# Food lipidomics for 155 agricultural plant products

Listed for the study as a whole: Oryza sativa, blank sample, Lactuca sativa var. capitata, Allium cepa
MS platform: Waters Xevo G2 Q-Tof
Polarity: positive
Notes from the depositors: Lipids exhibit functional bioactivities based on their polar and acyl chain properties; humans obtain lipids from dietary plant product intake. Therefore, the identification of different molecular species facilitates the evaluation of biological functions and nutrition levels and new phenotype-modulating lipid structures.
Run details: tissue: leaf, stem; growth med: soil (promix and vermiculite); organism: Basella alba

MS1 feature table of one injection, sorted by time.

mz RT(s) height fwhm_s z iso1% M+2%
156.141 679 3.8e2 6 - - -
139.124 680 5.4e2 7 - - -
893.892 680 4.3e2 2 - - -
190.957 680 1.0e3 3 - - -
139.126 680 5.9e2 3 - - -
894.533 680 3.4e2 2 - - -
188.960 680 9.9e2 9 - - -
427.380 680 5.4e2 5 - - -
167.030 680 4.4e2 3 - - -
760.576 680 3.3e2 2 - - -
688.490 681 8.0e2 7 - - -
710.454 681 3.8e2 3 - - -
872.565 681 6.8e2 4 - - -
990.928 681 6.2e2 4 1 83 -
227.204 681 3.9e2 1 - - -
158.154 681 3.2e2 4 - - -
170.149 681 3.1e2 4 - - -
207.153 682 6.1e2 2 - - -
125.109 682 6.8e2 9 - - -
893.524 682 4.5e2 2 - - -
112.116 682 3.2e2 1 - - -
170.130 682 1.4e3 1 - - -
142.122 682 3.8e2 2 - - -
198.163 682 3.3e2 1 - - -
691.500 682 3.5e2 1 - - -
1032.954 683 3.7e2 1 - - -
279.158 683 4.1e2 3 - - -
536.441 683 3.7e2 2 - - -
450.357 683 3.3e2 4 - - -
171.151 684 7.4e2 9 - - -
758.545 684 3.7e2 2 - - -
167.035 684 3.5e2 5 - - -
716.515 684 3.4e2 2 - - -
190.961 684 5.9e2 3 - - -
151.125 684 5.5e2 7 - - -
170.154 684 3.7e2 1 - - -
338.345 684 3.2e2 4 - - -
871.567 684 7.6e2 2 - - -
129.104 685 5.1e2 4 - - -
158.153 685 3.6e2 3 - - -
128.109 685 1.0e3 27 - - -
183.151 685 7.3e2 6 - - -
427.375 685 6.3e2 5 - - -
301.218 685 3.1e2 2 - - -
690.502 685 8.4e2 7 - - -
155.117 685 7.4e2 6 - - -
129.100 685 5.5e2 2 - - -
125.113 685 4.1e2 2 - - -
893.517 686 7.3e2 2 - - -
217.110 686 3.5e2 3 - - -
1016.951 686 6.8e2 6 - - -
199.169 686 3.1e2 6 - - -
338.339 686 4.0e2 4 - - -
893.538 687 5.6e2 2 - - -
392.289 687 5.2e2 8 - - -
1017.951 687 5.0e2 2 - - -
872.575 687 4.9e2 4 - - -
207.157 687 3.8e2 2 - - -
688.485 687 8.5e2 8 1 46 -
714.491 687 4.2e2 7 - - -
782.539 687 3.2e2 2 - - -
142.126 687 3.8e2 1 - - -
436.333 687 3.6e2 2 - - -
190.959 687 7.9e2 4 - - -
151.125 687 6.5e2 6 - - -
129.108 687 4.3e2 3 - - -
155.121 687 3.3e2 2 - - -
149.025 688 1.1e3 11 - - -
1196.115 688 5.5e2 2 1 49 -
137.109 688 3.6e2 4 - - -
894.542 688 4.2e2 3 - - -
716.515 688 3.7e2 1 - - -
893.529 688 3.4e2 2 - - -
167.039 688 3.8e2 2 - - -
691.494 689 5.8e2 2 - - -
892.530 689 3.6e2 4 - - -
170.155 689 3.5e2 1 - - -
302.208 689 3.8e2 1 - - -
183.151 689 6.9e2 3 - - -
1017.955 689 4.3e2 3 - - -
1195.105 689 4.0e2 7 - - -
872.569 690 7.1e2 2 - - -
129.106 690 5.6e2 4 - - -
147.930 690 1.4e3 2 - - -
450.357 690 4.4e2 3 1 40 -
714.491 690 3.7e2 3 - - -
392.284 690 5.5e2 6 - - -
170.133 690 1.1e3 4 - - -
1196.106 690 4.3e2 2 - - -
714.512 690 3.5e2 3 - - -
712.484 691 4.5e2 4 - - -
155.121 691 5.5e2 2 - - -
207.158 692 5.3e2 1 - - -
279.160 692 4.1e2 3 - - -
894.536 692 3.5e2 3 - - -
125.110 692 7.9e2 4 - - -
142.126 692 4.9e2 8 - - -
139.121 692 4.8e2 4 - - -
536.431 693 3.2e2 3 - - -
149.021 693 7.8e2 3 - - -
690.512 693 6.4e2 5 - - -
142.122 693 4.9e2 2 - - -
301.213 693 4.5e2 3 - - -
190.958 694 9.8e2 7 - - -
158.158 694 4.1e2 2 - - -
149.932 694 1.3e3 5 - - -
392.290 694 5.6e2 2 - - -
199.175 694 4.0e2 5 - - -
170.130 694 1.6e3 8 - - -
1042.951 695 7.1e2 3 - - -
139.125 695 5.8e2 7 - - -
188.960 695 8.8e2 16 - - -
112.116 695 3.8e2 2 - - -
693.445 695 3.7e2 2 - - -
151.096 695 3.4e2 2 - - -
691.497 695 3.3e2 3 - - -
714.502 695 5.7e2 3 - - -
716.519 696 5.1e2 2 - - -
893.540 697 7.4e2 5 - - -
155.118 697 4.8e2 5 - - -
125.112 697 5.1e2 2 - - -
213.157 697 3.3e2 1 - - -
872.591 698 4.4e2 4 - - -
207.159 698 3.8e2 2 - - -
199.169 698 3.3e2 6 - - -
690.500 698 7.7e2 3 - - -
155.121 698 7.1e2 1 - - -
712.478 698 4.2e2 3 - - -
1042.981 698 4.6e2 3 - - -
137.111 698 3.9e2 2 - - -
183.151 699 1.1e3 3 - - -
217.106 699 5.3e2 1 - - -
427.381 699 5.4e2 6 - - -
689.490 699 5.1e2 2 - - -
716.509 699 4.2e2 4 1 36 -
1061.006 699 3.1e2 3 - - -
171.151 699 5.7e2 6 - - -
139.127 700 6.0e2 2 - - -
129.102 700 5.0e2 2 - - -
156.111 700 3.5e2 2 - - -
836.755 700 3.4e2 2 - - -
695.455 700 3.4e2 2 - - -
710.461 701 5.6e2 1 - - -
436.336 701 3.1e2 2 - - -
716.521 701 6.2e2 2 - - -
279.161 701 3.5e2 5 - - -
149.028 701 8.3e2 2 - - -
153.139 701 5.3e2 1 - - -
690.507 702 5.8e2 3 - - -
872.573 702 5.0e2 3 - - -
167.036 702 4.4e2 4 - - -
167.107 702 4.3e2 1 - - -
872.560 702 9.7e2 2 - - -
536.431 702 6.5e2 3 - - -
893.534 702 6.5e2 7 1 82 -
427.374 702 3.2e2 2 - - -
156.140 703 4.9e2 3 - - -
391.288 703 1.5e3 2 - - -
190.962 703 7.3e2 3 - - -
170.130 703 1.3e3 14 - - -
871.564 703 1.1e3 10 - - -
149.025 703 1.0e3 14 - - -
129.104 703 4.1e2 3 - - -
756.550 703 3.1e2 2 - - -
691.516 704 6.1e2 2 - - -
436.345 704 5.8e2 2 - - -
155.117 704 5.6e2 2 - - -
158.156 704 3.8e2 3 - - -
873.563 704 3.6e2 2 - - -
147.932 704 1.2e3 9 - - -
183.151 704 1.1e3 3 - - -
279.168 704 5.5e2 2 - - -
167.029 704 3.5e2 2 - - -
714.503 705 4.4e2 2 - - -
171.131 705 3.9e2 2 - - -
688.487 705 1.0e3 14 1 32 -
371.317 705 3.6e2 1 - - -
427.381 706 5.4e2 5 - - -
114.096 706 4.1e2 2 - - -
1065.003 706 7.5e2 2 - - -
301.217 706 5.8e2 5 - - -
142.124 706 5.7e2 11 - - -
118.088 706 5.2e2 1 - - -
171.152 706 5.2e2 2 - - -
155.121 706 4.7e2 3 - - -
139.124 706 7.4e2 2 - - -
714.481 706 4.8e2 1 - - -
716.518 706 4.2e2 3 - - -
251.187 706 4.1e2 2 - - -
190.953 707 4.0e2 1 - - -
158.156 707 4.1e2 3 - - -
279.162 707 3.6e2 3 - - -
1064.980 707 1.2e3 2 - - -
188.959 707 1.1e3 5 - - -
170.132 708 1.4e3 3 - - -
1113.819 708 5.9e2 2 - - -
714.505 708 5.1e2 3 - - -
156.137 708 4.3e2 1 - - -
155.118 708 5.5e2 3 - - -
137.109 708 4.7e2 2 - - -
